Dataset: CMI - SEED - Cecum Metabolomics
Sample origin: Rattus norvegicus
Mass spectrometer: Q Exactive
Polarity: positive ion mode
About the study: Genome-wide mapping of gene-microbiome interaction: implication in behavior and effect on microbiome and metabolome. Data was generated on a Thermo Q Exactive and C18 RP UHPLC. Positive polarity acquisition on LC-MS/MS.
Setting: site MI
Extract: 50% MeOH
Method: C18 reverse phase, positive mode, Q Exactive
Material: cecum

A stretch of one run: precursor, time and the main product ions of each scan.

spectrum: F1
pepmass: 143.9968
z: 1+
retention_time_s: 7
peakList:
  56.9653: 2
  78.9972: 2
  84.9598: 100
  97.0076: 10
  102.0128: 3
  102.9484: 2
  102.9702: 16
  120.0233: 30
  120.9813: 5
  121.9661: 6
  122.0192: 40

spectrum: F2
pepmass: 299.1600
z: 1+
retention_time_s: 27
peakList:
  55.0547: 6
  70.0654: 19
  72.0809: 5
  83.0491: 4
  84.0808: 32
  101.0597: 28
  134.0598: 5
  136.0615: 4
  152.0711: 15
  163.0872: 9
  164.0706: 5
  181.0972: 7
  199.1076: 6
  209.1281: 7
  253.1538: 9
  255.1692: 28
  281.1480: 5
  299.1581: 100

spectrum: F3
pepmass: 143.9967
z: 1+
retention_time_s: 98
peakList:
  78.9971: 5
  84.9597: 100
  97.0076: 15
  102.0128: 3
  102.9700: 17
  120.0234: 38
  120.9806: 3
  121.9658: 6
  122.0192: 43

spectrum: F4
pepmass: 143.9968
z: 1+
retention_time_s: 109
peakList:
  78.9973: 3
  84.9598: 100
  97.0075: 12
  102.0127: 2
  102.9702: 16
  120.0236: 45
  120.9807: 6
  121.9663: 9
  122.0192: 51

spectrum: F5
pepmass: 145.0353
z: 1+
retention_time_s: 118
peakList:
  78.9973: 2
  84.9597: 16
  97.0074: 4
  102.9703: 2
  121.9661: 13
  122.0192: 100

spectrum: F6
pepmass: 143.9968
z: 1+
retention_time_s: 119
peakList:
  56.9652: 4
  78.9970: 2
  84.9598: 100
  97.0077: 16
  102.9704: 15
  120.0234: 40
  120.9807: 7
  121.9663: 10
  122.0192: 57

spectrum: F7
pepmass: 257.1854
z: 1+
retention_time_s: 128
peakList:
  57.6712: 5
  110.4521: 6
  140.0683: 32
  210.5453: 6
  232.4753: 6
  257.1849: 100

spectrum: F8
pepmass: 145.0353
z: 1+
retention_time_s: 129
peakList:
  84.9597: 14
  97.0076: 5
  121.9660: 16
  122.0191: 100

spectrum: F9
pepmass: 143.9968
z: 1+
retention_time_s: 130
peakList:
  78.9972: 4
  84.9597: 100
  97.0074: 17
  102.0130: 4
  102.9701: 13
  117.0704: 2
  120.0234: 53
  120.9805: 3
  121.9659: 14
  122.0191: 61

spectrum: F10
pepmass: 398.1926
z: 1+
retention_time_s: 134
peakList:
  73.9583: 5
  316.1657: 13
  334.1767: 11
  352.1874: 76
  398.1908: 100

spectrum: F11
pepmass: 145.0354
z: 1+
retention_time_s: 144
peakList:
  62.9295: 2
  84.9597: 16
  97.0077: 8
  104.0089: 3
  121.9661: 20
  122.0192: 100
  128.0492: 6

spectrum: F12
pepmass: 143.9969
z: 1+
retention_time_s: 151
peakList:
  62.9294: 3
  78.9973: 3
  84.9597: 100
  97.0077: 16
  102.0127: 3
  102.9700: 16
  120.0235: 65
  121.9659: 16
  122.0191: 82

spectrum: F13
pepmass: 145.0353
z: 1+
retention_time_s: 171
peakList:
  62.9294: 5
  84.9598: 11
  97.0075: 9
  104.0084: 2
  117.0697: 4
  121.9661: 25
  122.0192: 100

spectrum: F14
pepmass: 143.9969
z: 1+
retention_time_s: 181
peakList:
  60.9579: 3
  60.9867: 3
  62.9293: 3
  78.9973: 4
  84.9597: 100
  97.0076: 26
  98.0961: 2
  102.0128: 9
  102.9703: 11
  103.0543: 14
  103.9551: 2
  104.0087: 2
  117.0701: 3
  120.0235: 68
  120.9806: 4
  121.9660: 29
  122.0191: 86
  128.0619: 3

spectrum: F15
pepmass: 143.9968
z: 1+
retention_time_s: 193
peakList:
  56.9652: 2
  60.9869: 4
  62.9294: 4
  78.9973: 9
  79.0182: 2
  84.9598: 91
  97.0075: 22
  102.0129: 7
  102.9703: 15
  103.0539: 3
  103.9557: 3
  117.0701: 3
  120.0235: 73
  120.9647: 2
  120.9809: 3
  121.0269: 2
  121.9660: 46
  122.0191: 100

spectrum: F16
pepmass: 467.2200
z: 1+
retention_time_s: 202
peakList:
  110.0712: 13
  156.0766: 11
  163.0733: 7
  467.2156: 100

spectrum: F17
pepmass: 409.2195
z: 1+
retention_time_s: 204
peakList:
  58.0788: 6
  64.0470: 5
  86.0106: 8
  140.1577: 8
  149.0305: 8
  325.0740: 11
  369.0634: 55
  385.4310: 7
  387.0741: 38
  409.2202: 100

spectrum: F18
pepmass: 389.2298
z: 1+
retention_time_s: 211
peakList:
  63.0310: 3
  83.0613: 4
  98.0705: 4
  200.1610: 4
  271.2642: 5
  321.3053: 4
  336.0302: 4
  389.2322: 100

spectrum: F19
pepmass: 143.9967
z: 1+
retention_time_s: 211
peakList:
  60.9870: 3
  62.9295: 4
  78.9973: 3
  79.0181: 3
  84.9598: 96
  97.0077: 22
  102.0133: 4
  102.9703: 14
  103.0546: 3
  103.9558: 3
  120.0236: 64
  120.9817: 2
  121.0273: 3
  121.9661: 42
  122.0192: 100

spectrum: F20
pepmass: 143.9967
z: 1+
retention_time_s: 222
peakList:
  60.9583: 3
  60.9869: 3
  62.9294: 9
  78.9973: 9
  79.0182: 4
  84.9597: 77
  97.0076: 27
  102.0132: 3
  102.9705: 14
  103.0544: 3
  103.9550: 3
  113.0651: 2
  117.0699: 2
  120.0236: 63
  120.9808: 4
  121.9661: 46
  122.0192: 100
  128.0620: 4

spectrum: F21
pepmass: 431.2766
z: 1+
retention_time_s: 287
peakList:
  55.0448: 4
  135.1157: 5
  145.1009: 7
  161.1314: 5
  186.8785: 6
  413.3059: 11
  431.2735: 100

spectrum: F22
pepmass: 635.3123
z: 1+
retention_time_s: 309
peakList:
  164.0477: 4
  180.1020: 3
  206.0484: 4
  224.0587: 15
  242.0701: 3
  254.0709: 3
  331.1347: 21
  343.1427: 11
  349.1433: 100
  350.1494: 4
  361.1433: 3
  367.1539: 27
  385.1441: 7
  385.7259: 2
  456.2196: 10
  510.2259: 12
  511.2260: 3
  635.3139: 3

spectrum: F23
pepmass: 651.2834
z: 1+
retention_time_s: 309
peakList:
  180.1016: 49
  181.1046: 3
  333.1255: 13
  347.1046: 24
  359.1049: 21
  365.1158: 100
  366.1184: 13
  472.1886: 7

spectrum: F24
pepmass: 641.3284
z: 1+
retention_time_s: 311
peakList:
  212.0656: 42
  224.0657: 100
  225.0690: 4
  315.1682: 19
  337.1491: 60
  349.1501: 12
  373.8806: 2

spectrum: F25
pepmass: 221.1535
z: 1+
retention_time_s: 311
peakList:
  81.0700: 17
  93.0699: 14
  95.0854: 11
  105.0696: 16
  107.0854: 35
  119.0853: 20
  121.1010: 8
  127.0752: 9
  133.1008: 11
  138.9591: 10
  156.9695: 25
  159.1169: 19
  161.1323: 100
  165.0908: 11
  175.1478: 12
  185.1326: 22
  203.1424: 29
  221.1520: 57

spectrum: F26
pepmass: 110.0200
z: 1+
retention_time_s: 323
peakList:
  67.0545: 12
  72.9373: 5
  77.9987: 11
  81.0700: 3
  87.0040: 100
  96.0093: 9

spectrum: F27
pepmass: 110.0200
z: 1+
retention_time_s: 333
peakList:
  67.0546: 6
  72.9374: 4
  77.9989: 12
  87.0040: 100
  90.9478: 3
  96.0093: 8

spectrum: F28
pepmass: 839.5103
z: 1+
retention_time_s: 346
peakList:
  58.9462: 2
  128.9698: 3
  149.9123: 3
  182.9313: 3
  409.1828: 14
  411.1973: 100
  412.1991: 11
  427.1929: 13
  429.2084: 70
  430.2109: 6

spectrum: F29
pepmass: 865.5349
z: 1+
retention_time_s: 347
peakList:
  62.9813: 2
  80.9480: 100
  108.9515: 3
  118.1610: 3
  320.1346: 3
  372.4164: 3
  437.2639: 11
  473.2404: 27
  474.2432: 4

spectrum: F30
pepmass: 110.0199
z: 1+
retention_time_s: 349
peakList:
  67.0545: 13
  72.9373: 3
  77.9989: 11
  81.0700: 3
  87.0041: 100
  88.0043: 3
  90.9475: 2
  96.0091: 6

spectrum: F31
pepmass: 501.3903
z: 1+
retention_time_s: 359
peakList:
  95.0850: 5
  345.8802: 6
  438.9889: 7
  501.3934: 100

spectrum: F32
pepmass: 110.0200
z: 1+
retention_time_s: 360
peakList:
  67.0545: 6
  69.0450: 2
  72.9373: 5
  77.9989: 12
  81.0700: 3
  87.0041: 100
  88.0046: 2
  90.9476: 3
  96.0092: 8

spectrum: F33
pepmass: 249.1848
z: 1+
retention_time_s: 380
peakList:
  53.9148: 2
  55.0549: 3
  57.0703: 7
  69.8978: 3
  79.9966: 3
  95.0858: 4
  107.0856: 5
  119.0853: 5
  131.1660: 3
  137.0598: 6
  147.1169: 4
  161.1320: 5
  189.1639: 19
  193.1218: 56
  203.1797: 5
  231.1379: 4
  231.1749: 6
  249.1830: 100

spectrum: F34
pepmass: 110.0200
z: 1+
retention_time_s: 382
peakList:
  67.0546: 13
  72.9373: 3
  77.9989: 12
  81.0700: 3
  87.0041: 100
  90.9476: 3
  93.0446: 3
  96.0093: 11

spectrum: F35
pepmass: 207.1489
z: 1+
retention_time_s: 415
peakList:
  55.9656: 4
  75.0138: 4
  82.0231: 4
  84.9597: 100
  102.9706: 18
  115.9638: 69
  120.0940: 4
  125.9866: 16
  133.9749: 9
  143.9970: 27
  148.1125: 23
  149.0598: 8
  207.1493: 62

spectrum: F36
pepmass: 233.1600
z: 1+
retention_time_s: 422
peakList:
  133.1019: 62
  148.0849: 45
  148.1115: 88
  174.1274: 100
  186.1387: 45
  187.1479: 95
  190.1584: 49

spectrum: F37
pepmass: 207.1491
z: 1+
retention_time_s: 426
peakList:
  84.9598: 100
  102.9705: 7
  115.9641: 77
  125.9868: 18
  133.9750: 21
  143.9965: 30
  148.1122: 20
  149.0600: 8
  165.9914: 5
  183.9994: 5
  207.1488: 80

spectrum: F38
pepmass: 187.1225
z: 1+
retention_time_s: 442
peakList:
  64.0932: 1
  83.0854: 2
  88.0218: 10
  106.9652: 1
  122.9646: 2
  172.0988: 1
  187.1226: 100

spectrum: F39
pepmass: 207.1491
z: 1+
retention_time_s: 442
peakList:
  50.9217: 3
  55.9991: 3
  80.9482: 4
  84.9598: 75
  95.0502: 5
  115.9640: 100
  125.9864: 5
  133.9747: 33
  143.0650: 5
  143.9968: 19
  148.1123: 10
  162.1284: 5
  184.0019: 6
  207.1493: 99

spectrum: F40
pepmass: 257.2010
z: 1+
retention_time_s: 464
peakList:
  58.9046: 4
  89.0948: 4
  121.1571: 5
  140.0682: 8
  178.9870: 5
  201.9115: 7
  215.1141: 6
  257.2007: 100

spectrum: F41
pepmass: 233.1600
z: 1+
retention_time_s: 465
peakList:
  148.1121: 79
  162.1279: 19
  174.1272: 100
  188.1427: 16

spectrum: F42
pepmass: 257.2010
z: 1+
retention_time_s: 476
peakList:
  119.9436: 5
  156.8542: 5
  173.9899: 6
  198.1285: 6
  254.1011: 7
  257.2012: 100

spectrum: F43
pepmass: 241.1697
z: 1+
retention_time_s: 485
peakList:
  151.0213: 4
  241.1699: 100

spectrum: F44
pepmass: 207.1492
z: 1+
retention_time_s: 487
peakList:
  84.9597: 7
  115.9640: 100
  116.9717: 2
  122.0964: 2
  133.9745: 22
  138.9798: 3
  143.9961: 4
  148.0868: 2
  148.1119: 17
  149.0595: 3
  156.9904: 3
  162.1279: 3
  165.1139: 7
  165.9913: 9
  184.0011: 8
  207.1488: 61

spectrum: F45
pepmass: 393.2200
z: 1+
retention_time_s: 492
peakList:
  58.9124: 5
  95.8699: 5
  109.1016: 5
  160.9795: 8
  307.1340: 23
  309.1508: 27
  311.1660: 13
  327.1616: 8
  329.1766: 100
  330.1823: 11
  347.1888: 38

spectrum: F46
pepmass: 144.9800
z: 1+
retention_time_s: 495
peakList:
  62.9294: 19
  103.9555: 14
  120.9649: 3
  121.9660: 100
  144.9818: 4

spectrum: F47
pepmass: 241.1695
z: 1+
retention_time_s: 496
peakList:
  55.9574: 2
  112.1216: 3
  162.0008: 3
  167.9098: 3
  182.8531: 3
  241.1698: 100

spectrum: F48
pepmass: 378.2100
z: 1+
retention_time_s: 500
peakList:
  72.9373: 7
  74.9470: 7
  87.9770: 11
  114.9962: 6
  117.8535: 7
  163.0003: 7
  333.1492: 8
  335.1673: 38
  337.1820: 100
  355.1935: 55

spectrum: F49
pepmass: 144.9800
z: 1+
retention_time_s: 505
peakList:
  62.9294: 19
  103.9555: 14
  120.9649: 3
  121.9660: 100
  144.9819: 3

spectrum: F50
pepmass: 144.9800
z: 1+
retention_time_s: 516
peakList:
  62.9294: 20
  103.9556: 14
  120.9648: 2
  121.9661: 100
  144.9823: 4

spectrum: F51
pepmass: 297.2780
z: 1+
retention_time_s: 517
peakList:
  62.9845: 41
  80.9475: 44
  82.0009: 52
  83.0857: 43
  138.1672: 44
  159.0303: 46
  175.1750: 49
  233.8993: 100
  236.8876: 52
  256.2628: 51

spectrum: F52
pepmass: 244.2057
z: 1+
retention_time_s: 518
peakList:
  184.8883: 9
  219.9150: 7
  244.2076: 100

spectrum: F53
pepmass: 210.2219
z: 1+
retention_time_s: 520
peakList:
  117.9599: 9
  119.9571: 18
  128.9507: 72
  137.9680: 5
  146.9614: 44
  151.0482: 10
  152.0061: 6
  167.0808: 4
  210.2215: 100

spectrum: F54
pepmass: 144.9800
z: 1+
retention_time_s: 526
peakList:
  62.9294: 24
  103.9555: 16
  120.9650: 2
  121.9661: 100
  144.9821: 4

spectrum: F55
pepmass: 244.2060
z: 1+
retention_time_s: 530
peakList:
  116.9722: 8
  244.2079: 100

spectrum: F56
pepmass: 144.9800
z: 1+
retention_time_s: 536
peakList:
  62.9294: 18
  103.9555: 13
  120.9650: 3
  121.9660: 100
  144.9819: 3

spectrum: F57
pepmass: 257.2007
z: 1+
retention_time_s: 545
peakList:
  71.9953: 4
  87.9769: 5
  115.9638: 6
  141.9089: 5
  257.2004: 100

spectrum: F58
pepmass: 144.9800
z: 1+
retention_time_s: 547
peakList:
  62.9294: 20
  103.9555: 14
  120.9645: 3
  121.9660: 100
  144.9821: 4

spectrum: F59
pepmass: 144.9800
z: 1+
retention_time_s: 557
peakList:
  62.9294: 20
  103.9555: 12
  120.9648: 3
  121.9661: 100
  144.9819: 4

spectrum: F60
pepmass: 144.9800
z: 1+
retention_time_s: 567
peakList:
  62.9294: 21
  103.9555: 13
  120.9645: 3
  121.9660: 100
  144.9818: 4

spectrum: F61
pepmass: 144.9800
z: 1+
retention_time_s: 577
peakList:
  62.9294: 19
  103.9554: 12
  120.9646: 5
  121.9660: 100
  122.9637: 2
  144.9819: 4

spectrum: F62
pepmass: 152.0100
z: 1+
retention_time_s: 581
peakList:
  68.0497: 4
  70.9579: 4
  78.9991: 4
  88.0042: 100
  89.0019: 14
  97.0095: 59
  98.0075: 5
  100.0139: 19
  102.9029: 3
  111.0202: 4
  115.9639: 18
  116.9722: 4
  133.9748: 15
  135.0550: 5
  138.9800: 8

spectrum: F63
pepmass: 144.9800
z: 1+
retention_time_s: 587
peakList:
  62.9293: 20
  103.9553: 15
  120.9646: 4
  121.9660: 100
  144.9822: 4

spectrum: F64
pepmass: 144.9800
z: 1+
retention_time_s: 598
peakList:
  62.9294: 16
  103.9554: 13
  121.9661: 100
  144.9819: 6

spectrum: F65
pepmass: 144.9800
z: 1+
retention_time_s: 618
peakList:
  62.9294: 17
  103.9555: 13
  120.9647: 2
  121.9660: 100
  144.9811: 2

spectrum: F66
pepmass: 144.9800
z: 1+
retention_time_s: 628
peakList:
  62.9295: 21
  103.9553: 14
  120.9650: 2
  121.9660: 100
  144.9823: 2

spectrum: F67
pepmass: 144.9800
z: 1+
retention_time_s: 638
peakList:
  62.9293: 24
  103.9553: 15
  120.9646: 3
  121.9660: 100

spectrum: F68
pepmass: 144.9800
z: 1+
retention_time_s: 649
peakList:
  62.9294: 20
  103.9555: 15
  121.9661: 100
  144.9822: 4

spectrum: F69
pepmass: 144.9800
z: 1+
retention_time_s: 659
peakList:
  62.9294: 21
  103.9555: 14
  121.9660: 100
  144.9821: 2

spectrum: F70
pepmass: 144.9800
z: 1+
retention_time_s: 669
peakList:
  62.9294: 22
  103.9553: 15
  121.9660: 100
  124.1361: 2
  144.9826: 4

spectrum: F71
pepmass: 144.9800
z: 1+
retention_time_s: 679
peakList:
  62.9293: 19
  103.9554: 15
  121.9660: 100
  130.0015: 2
  144.9818: 4

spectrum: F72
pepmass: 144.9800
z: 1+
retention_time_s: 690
peakList:
  62.9293: 25
  103.9555: 14
  121.9660: 100
  144.9824: 3

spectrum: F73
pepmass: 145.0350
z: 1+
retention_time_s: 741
peakList:
  62.9293: 6
  78.9973: 2
  84.9597: 10
  97.0076: 7
  104.0085: 4
  121.9660: 20
  122.0191: 100
  126.9554: 3
